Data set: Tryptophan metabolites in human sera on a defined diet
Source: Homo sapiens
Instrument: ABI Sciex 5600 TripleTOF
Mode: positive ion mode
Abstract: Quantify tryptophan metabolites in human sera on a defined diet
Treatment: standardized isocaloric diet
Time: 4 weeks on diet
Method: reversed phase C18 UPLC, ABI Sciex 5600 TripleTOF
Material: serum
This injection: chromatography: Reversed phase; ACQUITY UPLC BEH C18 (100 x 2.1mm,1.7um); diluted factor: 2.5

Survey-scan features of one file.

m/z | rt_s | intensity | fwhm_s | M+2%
313.133 | 626 | 4.4e2 | 14 | -
259.265 | 626 | 4.3e2 | 9 | -
137.145 | 626 | 4.0e2 | 14 | -
81.076 | 626 | 3.4e2 | 18 | -
133.114 | 626 | 3.3e2 | 14 | -
119.094 | 626 | 3.2e2 | 18 | -
135.128 | 626 | 2.9e2 | 21 | -
126.579 | 626 | 2.7e2 | 9 | -
99.088 | 626 | 2.4e2 | 9 | -
105.078 | 626 | 2.0e2 | 11 | -
97.072 | 626 | 1.4e2 | 30 | -
397.278 | 626 | 1.3e2 | 25 | -
163.128 | 626 | 1.1e2 | 18 | -
276.262 | 626 | 8.5e1 | 51 | -
265.171 | 628 | 5.2e2 | 11 | -
123.091 | 628 | 1.8e2 | 30 | -
169.139 | 628 | 1.7e2 | 28 | -
153.070 | 628 | 1.6e2 | 23 | -
268.132 | 628 | 1.5e2 | 18 | -
230.199 | 630 | 6.7e2 | 16 | -
309.202 | 630 | 6.0e2 | 12 | -
61.043 | 630 | 2.9e2 | 39 | -
305.192 | 630 | 2.2e2 | 14 | -
385.356 | 630 | 1.7e2 | 21 | -
173.150 | 630 | 1.7e2 | 18 | -
269.207 | 630 | 1.6e2 | 23 | -
441.259 | 630 | 1.1e2 | 34 | -
85.947 | 630 | 6.9e1 | 37 | -
261.139 | 635 | 4.5e2 | 25 | -
308.252 | 635 | 3.2e2 | 16 | -
247.160 | 635 | 2.5e2 | 23 | -
307.187 | 635 | 2.0e2 | 30 | -
163.091 | 635 | 1.6e2 | 9 | -
392.333 | 635 | 1.4e2 | 46 | -
147.129 | 635 | 1.0e2 | 28 | -
281.169 | 635 | 9.8e1 | 28 | -
294.237 | 637 | 3.4e2 | 14 | -
364.253 | 637 | 3.2e2 | 21 | -
227.150 | 637 | 3.1e2 | 11 | -
393.269 | 637 | 3.0e2 | 16 | -
